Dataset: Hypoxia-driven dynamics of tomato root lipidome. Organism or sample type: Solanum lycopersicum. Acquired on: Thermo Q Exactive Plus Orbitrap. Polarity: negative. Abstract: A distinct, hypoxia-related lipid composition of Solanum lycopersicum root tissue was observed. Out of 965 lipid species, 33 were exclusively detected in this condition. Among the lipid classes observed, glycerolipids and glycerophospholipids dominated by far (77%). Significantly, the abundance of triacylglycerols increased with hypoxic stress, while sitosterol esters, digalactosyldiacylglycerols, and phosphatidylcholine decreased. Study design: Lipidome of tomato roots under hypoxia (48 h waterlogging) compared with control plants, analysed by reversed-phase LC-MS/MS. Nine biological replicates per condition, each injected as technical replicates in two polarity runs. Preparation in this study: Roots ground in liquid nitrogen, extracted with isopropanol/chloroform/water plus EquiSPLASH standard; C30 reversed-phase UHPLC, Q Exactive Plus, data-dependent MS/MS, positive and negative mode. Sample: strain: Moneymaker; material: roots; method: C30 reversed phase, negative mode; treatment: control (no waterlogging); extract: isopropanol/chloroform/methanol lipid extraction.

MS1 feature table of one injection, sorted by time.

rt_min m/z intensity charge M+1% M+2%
28.31 128.034 7.6e4 - - -
28.36 116.920 4.0e5 - - -
28.36 113.023 2.0e5 - - -
28.39 112.980 1.9e5 - - -
28.39 348.886 1.5e5 - - -
28.39 248.849 1.2e5 1 9 -
28.44 317.006 2.2e5 - - -
28.44 112.945 2.0e5 - - -
28.44 302.954 7.1e4 - - -
28.47 213.910 3.9e5 - - -
28.48 112.946 1.8e5 - - -
28.50 116.920 5.0e5 - - -
28.52 214.909 9.8e4 - - -
28.52 250.847 7.0e4 - - -
28.54 117.935 4.8e5 - - -
28.54 319.873 2.7e5 - - -
28.54 113.022 1.5e5 - - -
28.64 112.980 1.9e5 - - -
28.64 158.990 9.4e4 - - -
28.64 236.921 6.5e4 - - -
28.67 241.856 3.3e5 - - -
28.69 281.898 6.7e4 - - -
28.72 112.991 5.8e4 - - -
28.76 116.919 4.9e5 - - -
28.78 117.935 4.5e5 - - -
28.80 165.836 2.3e5 - - -
28.80 243.853 2.3e5 - - -
28.80 234.924 2.1e5 - - -
28.80 192.856 1.6e5 - - -
28.80 168.835 1.2e5 - - -
28.80 170.943 1.1e5 - - -
28.80 172.829 9.5e4 - - -
28.80 296.893 7.5e4 - - -
28.80 175.980 7.2e4 - - -
28.80 188.887 7.0e4 - - -
28.82 170.832 2.1e5 - - -
28.82 190.859 2.0e5 - - -
28.82 163.839 1.9e5 - - -
28.82 243.953 1.7e5 - - -
28.82 285.032 7.9e4 - - -
28.82 167.833 5.8e4 - - -
28.84 268.876 1.1e5 - - -
28.89 112.946 1.9e5 - - -
28.91 321.870 1.0e5 - - -
28.96 116.920 4.7e5 - - -
28.96 113.023 2.1e5 - - -
28.96 396.891 6.8e4 - - -
29.06 116.920 4.5e5 - - -
29.10 246.852 1.0e5 - - -
29.13 228.905 4.5e5 - - -
29.13 113.023 2.3e5 - - -
29.13 112.981 1.8e5 - - -
29.15 117.927 4.5e5 - - -
29.15 210.916 1.9e5 - - -
29.15 455.848 7.7e4 - - -
29.18 112.980 1.8e5 - - -
29.27 117.935 4.5e5 - - -
29.27 270.870 6.9e4 1 27 -
29.31 112.945 1.8e5 - - -
29.34 113.022 1.8e5 - - -
29.40 113.024 1.4e5 - - -
29.40 231.885 7.2e4 - - -
29.44 338.858 8.1e4 - - -
29.46 116.920 4.5e5 - - -
29.52 113.023 2.1e5 - - -
29.52 112.980 1.8e5 - - -
29.52 332.855 7.7e4 - - -
29.60 117.935 4.3e5 - - -
29.60 136.890 3.3e5 - - -
29.69 112.981 1.4e5 - - -
29.74 113.023 2.0e5 - - -
29.74 112.980 1.6e5 - - -
29.74 330.857 1.1e5 - - -
29.76 336.856 1.9e5 - - -
29.78 135.894 1.3e5 - - -
29.80 287.866 2.6e5 - - -
29.80 333.856 1.5e5 - - -
29.80 334.855 1.4e5 - - -
29.81 290.866 4.0e5 1 4 -
29.81 112.980 1.9e5 - - -
29.81 114.988 1.2e5 - - -
29.81 150.888 1.2e5 - - -
29.83 116.919 4.3e5 - - -
29.83 137.034 8.0e4 - - -
29.85 335.856 1.0e5 - - -
29.86 112.946 1.7e5 - - -
29.88 132.899 6.5e4 - - -
29.91 113.023 2.0e5 - - -
30.06 112.980 1.7e5 - - -
30.20 112.981 1.6e5 - - -
30.20 174.860 1.1e5 - - -
30.22 206.850 4.3e5 - - -
30.22 208.848 4.0e5 - - -
30.22 214.846 2.3e5 - - -
30.22 180.859 1.6e5 - - -
30.22 216.848 1.1e5 - - -
30.22 211.846 6.9e4 - - -
30.25 214.851 2.9e5 - - -
30.27 116.920 3.6e5 - - -
30.27 112.946 1.6e5 - - -
30.27 255.822 5.8e4 - - -
30.30 153.868 6.6e4 - - -
30.34 213.847 9.6e4 - - -
30.36 113.024 1.5e5 - - -
30.39 182.861 7.2e4 - - -
30.46 181.837 1.4e5 - - -
30.47 210.848 4.5e5 - - -
30.47 241.758 1.2e5 - - -
30.49 209.849 4.9e5 - - -
30.49 211.850 2.5e5 - - -
30.49 112.945 1.8e5 - - -
30.49 176.858 8.2e4 - - -
30.51 201.801 2.4e5 - - -
30.51 178.858 1.0e5 - - -
30.55 112.980 1.9e5 - - -
30.57 299.919 2.3e5 1 15 -
30.60 113.023 2.2e5 - - -
30.60 239.760 6.4e4 - - -
30.62 179.859 6.2e4 - - -
30.64 112.980 1.9e5 - - -
30.64 177.859 1.1e5 - - -
30.64 137.023 1.1e5 - - -
30.67 165.018 6.9e4 - - -
30.69 367.907 1.0e5 1 17 -
30.69 160.841 7.2e4 - - -
30.71 138.018 1.8e5 - - -
30.71 179.840 1.6e5 - - -
30.71 193.815 1.2e5 - - -
30.71 243.755 7.3e4 - - -
30.72 122.023 6.5e4 - - -
30.78 117.935 3.7e5 - - -
30.81 116.920 3.7e5 - - -
30.81 139.006 6.2e4 - - -
30.85 323.811 7.9e4 - - -
30.87 112.946 1.9e5 - - -
30.90 319.817 2.4e5 - - -
30.90 162.838 6.1e4 - - -
30.92 117.935 4.1e5 - - -
30.95 119.106 1.1e5 - - -
30.97 112.981 2.1e5 - - -
30.99 321.814 2.1e5 - - -
31.02 113.023 2.2e5 - - -
31.05 113.022 9.6e4 - - -
31.08 439.821 6.0e4 - - -
31.10 116.920 4.1e5 - - -
31.10 150.888 9.7e4 - - -
31.13 232.986 1.2e5 - - -
31.19 117.935 4.3e5 - - -
31.19 162.019 1.0e5 - - -
31.19 112.990 8.7e4 - - -
31.20 275.824 2.4e5 - - -
31.20 112.980 1.9e5 - - -
31.22 277.821 8.2e4 - - -
31.26 284.867 2.4e5 - - -
31.28 113.023 2.3e5 - - -
31.30 212.845 7.6e4 - - -
31.37 116.920 4.1e5 - - -
31.37 273.827 2.5e5 - - -
31.39 112.981 1.7e5 - - -
31.43 112.980 2.0e5 - - -
31.45 205.839 5.8e4 - - -
31.47 112.946 1.8e5 - - -
31.49 113.024 2.1e5 - - -
31.55 112.981 2.1e5 - - -
31.56 150.888 7.6e4 - - -
31.56 160.892 5.9e4 - - -
31.59 112.980 2.1e5 - - -
31.59 289.866 1.7e5 - - -
31.59 100.925 1.6e5 - - -
31.61 212.845 6.0e4 - - -
31.65 258.876 6.1e4 - - -
31.68 113.023 2.2e5 - - -
31.68 286.865 1.6e5 - - -
31.75 288.865 2.7e5 - - -
31.75 160.917 2.7e5 - - -
31.75 112.945 2.1e5 - - -
31.84 113.023 2.4e5 - - -
31.84 112.990 9.1e4 - - -
31.93 112.946 1.7e5 - - -
31.93 117.918 1.2e5 - - -
31.96 116.920 3.4e5 - - -
31.96 113.023 2.0e5 - - -
32.00 112.980 2.1e5 - - -
32.00 160.892 5.7e4 - - -
32.04 292.868 1.6e5 - - -
32.08 116.920 3.7e5 - - -
32.08 150.888 9.1e4 - - -
32.10 117.935 4.4e5 - - -
32.15 212.845 6.5e4 - - -
32.20 112.980 2.0e5 - - -
32.26 117.935 4.6e5 - - -
32.28 113.023 2.4e5 - - -
32.32 116.920 3.4e5 - - -
32.32 112.946 2.0e5 - - -
32.37 112.980 2.3e5 - - -
32.39 112.945 2.1e5 - - -
32.40 116.920 4.1e5 - - -
32.41 117.935 4.3e5 - - -
32.46 116.919 4.2e5 - - -
32.51 112.946 2.1e5 - - -
32.51 160.892 7.2e4 - - -
32.58 117.935 4.2e5 - - -
32.59 300.068 1.3e5 - - -
32.65 113.023 2.5e5 - - -
32.68 117.935 4.1e5 - - -
32.74 112.981 1.8e5 - - -
32.75 112.991 5.9e4 - - -
32.77 113.024 1.8e5 - - -
32.78 116.920 3.8e5 - - -
32.79 117.935 4.1e5 - - -
32.79 112.980 2.1e5 - - -
32.83 112.980 2.1e5 - - -
32.84 117.935 4.2e5 - - -
33.03 112.945 2.1e5 - - -
33.05 112.980 1.9e5 - - -
33.06 117.935 4.1e5 - - -
33.08 113.023 2.4e5 - - -
33.13 116.920 4.4e5 - - -
33.13 112.980 2.2e5 - - -
33.15 113.024 2.0e5 - - -
33.21 117.935 4.0e5 - - -
33.27 113.023 2.5e5 - - -
33.30 112.988 2.1e5 - - -
33.32 116.920 4.1e5 - - -
33.34 145.049 1.8e5 - - -
33.36 112.944 2.1e5 - - -
33.36 112.981 2.0e5 - - -
33.39 117.935 4.4e5 - - -
33.40 113.023 2.5e5 - - -
33.45 112.980 2.3e5 - - -
33.45 112.987 1.8e5 - - -
33.46 116.919 4.3e5 - - -
33.46 113.023 2.5e5 - - -
33.48 527.874 1.3e5 - - -
33.54 117.935 4.2e5 - - -
33.63 112.980 2.3e5 - - -
33.65 368.962 6.8e4 - - -
33.67 116.920 4.1e5 - - -
33.67 113.022 1.9e5 - - -
33.72 116.919 3.8e5 - - -
33.78 113.021 6.4e4 - - -
33.80 112.945 2.1e5 - - -
33.84 113.024 2.2e5 - - -
33.84 112.946 2.0e5 - - -
33.88 113.023 2.5e5 - - -
33.90 112.981 1.7e5 - - -
33.92 117.935 4.5e5 - - -
33.92 116.920 4.2e5 - - -
33.92 112.945 1.9e5 - - -
33.95 528.874 6.5e4 - - -
33.97 112.981 2.0e5 - - -
33.99 150.888 8.5e4 - - -
33.99 348.886 7.8e4 - - -
34.05 459.886 1.2e5 - - -
34.08 293.176 5.8e4 - - -
34.10 112.988 2.2e5 - - -
34.15 117.935 4.3e5 - - -
34.15 112.980 2.0e5 - - -
34.19 112.946 2.0e5 - - -
34.21 113.024 2.3e5 - - -
34.27 117.935 4.4e5 - - -
34.30 113.022 2.1e5 - - -
34.36 117.935 4.2e5 - - -
34.38 113.023 2.3e5 - - -
34.38 112.944 1.8e5 - - -
34.38 160.892 6.6e4 - - -
34.39 116.920 3.6e5 - - -
34.41 112.980 2.3e5 - - -
34.44 113.022 1.9e5 - - -
34.47 188.887 5.9e4 - - -
34.49 112.988 1.8e5 - - -
34.52 112.945 2.2e5 - - -
34.53 100.945 1.2e5 - - -
34.54 112.980 2.3e5 - - -
34.57 117.935 4.5e5 - - -
34.60 160.892 6.7e4 - - -
34.62 116.920 4.1e5 - - -
34.62 112.980 2.3e5 - - -
34.62 150.888 7.7e4 - - -
34.65 113.023 2.6e5 - - -
34.66 116.920 3.8e5 - - -
34.69 112.945 2.2e5 - - -
34.70 150.888 7.4e4 - - -
34.79 112.980 2.0e5 - - -
34.79 113.022 1.5e5 - - -
34.83 138.018 1.8e5 - - -
34.83 160.892 7.8e4 - - -
34.85 113.024 2.1e5 - - -
34.85 112.998 5.8e4 - - -
34.89 112.945 2.2e5 - - -
34.92 112.988 2.2e5 - - -
34.99 188.887 6.0e4 - - -
35.04 117.935 4.1e5 - - -
35.04 113.022 2.1e5 - - -
35.04 159.893 7.0e4 - - -
35.07 103.039 1.8e5 - - -
35.12 113.023 2.5e5 - - -
35.14 100.925 1.5e5 1 9 -
35.15 117.935 4.2e5 - - -
35.19 112.980 2.4e5 - - -
35.21 116.920 3.6e5 - - -
35.33 116.920 3.8e5 - - -
35.40 112.981 2.0e5 - - -
35.41 113.023 2.5e5 - - -
35.49 112.990 9.9e4 - - -
35.54 103.039 1.8e5 - - -
35.56 112.945 1.9e5 - - -
35.56 113.022 1.8e5 - - -
35.56 160.892 8.0e4 - - -
35.62 112.981 1.9e5 - - -
35.62 159.893 6.2e4 - - -
35.63 112.947 1.3e5 - - -
35.68 112.980 2.2e5 - - -
35.73 116.920 4.0e5 - - -
35.77 112.946 2.3e5 - - -
35.79 112.980 2.1e5 - - -
35.83 117.935 4.1e5 - - -
35.83 150.888 8.0e4 - - -
35.87 113.024 2.0e5 - - -
35.87 112.946 1.8e5 - - -
35.92 113.023 2.4e5 - - -
35.94 117.935 4.0e5 - - -
35.94 160.892 7.8e4 - - -
36.02 112.946 1.8e5 - - -
36.04 112.980 2.0e5 - - -
36.06 116.920 3.6e5 - - -
36.14 112.945 2.2e5 - - -
36.18 103.039 1.7e5 - - -
36.22 112.980 2.4e5 - - -
36.24 116.920 3.3e5 - - -
36.28 112.946 2.2e5 - - -
36.36 116.920 3.4e5 - - -
36.43 112.980 2.1e5 - - -
36.46 103.039 1.6e5 - - -
36.47 113.023 2.5e5 - - -
36.51 112.981 2.0e5 - - -
36.52 113.023 2.5e5 - - -
36.54 117.935 3.9e5 - - -
36.57 112.988 2.4e5 - - -
36.61 112.980 2.2e5 - - -
36.61 103.039 1.8e5 - - -
36.61 146.965 6.8e4 - - -
36.63 112.945 2.3e5 - - -
36.65 112.981 2.0e5 - - -
36.69 138.018 1.7e5 - - -
36.71 116.920 4.0e5 - - -
36.72 215.009 7.1e4 - - -
36.74 113.023 2.3e5 - - -
36.78 145.049 1.9e5 - - -
36.89 112.946 2.0e5 - - -
36.92 112.945 2.2e5 - - -
36.96 116.920 3.8e5 - - -
36.98 117.935 3.9e5 - - -
37.02 160.892 8.5e4 - - -
37.02 150.888 8.1e4 - - -
37.02 112.991 5.7e4 - - -
37.08 117.935 4.0e5 - - -
37.09 112.981 2.1e5 - - -
37.13 113.022 2.2e5 - - -
37.22 112.945 2.2e5 - - -
37.22 129.018 7.1e4 - - -
37.37 117.935 3.6e5 - - -
37.37 113.023 2.5e5 - - -
37.39 113.022 7.8e4 - - -
37.41 113.024 2.0e5 - - -
37.43 112.946 2.2e5 - - -
37.50 112.980 2.1e5 - - -
37.53 112.990 1.2e5 - - -
37.58 145.049 1.7e5 - - -
37.66 113.023 2.3e5 - - -
37.69 112.980 2.1e5 - - -
37.76 116.920 3.7e5 - - -
37.76 194.082 1.7e5 - - -
37.79 520.910 2.1e5 - - -
37.81 112.980 2.5e5 - - -
37.82 112.987 2.0e5 - - -
37.84 112.945 2.2e5 - - -
37.91 113.023 2.5e5 - - -
37.91 158.990 1.0e5 - - -
37.96 116.920 3.7e5 - - -
37.98 112.980 2.2e5 - - -
37.98 345.909 8.3e4 1 32 -
38.11 112.945 2.1e5 - - -
38.12 116.920 3.4e5 - - -
38.12 145.049 1.7e5 - - -
38.18 113.023 2.4e5 - - -
38.21 103.039 1.8e5 - - -
38.22 112.980 2.1e5 - - -
38.29 413.897 1.1e5 - - -
38.31 116.919 3.8e5 - - -
38.31 112.981 1.6e5 - - -
38.34 145.049 1.6e5 - - -
38.36 160.917 4.4e5 - - -
38.36 204.940 1.4e5 - - -
38.36 202.939 1.1e5 - - -
38.36 249.978 9.3e4 - - -
38.36 203.940 6.9e4 - - -
38.39 236.930 4.8e5 - - -
38.39 142.928 3.9e5 - - -
38.39 233.930 3.5e5 - - -
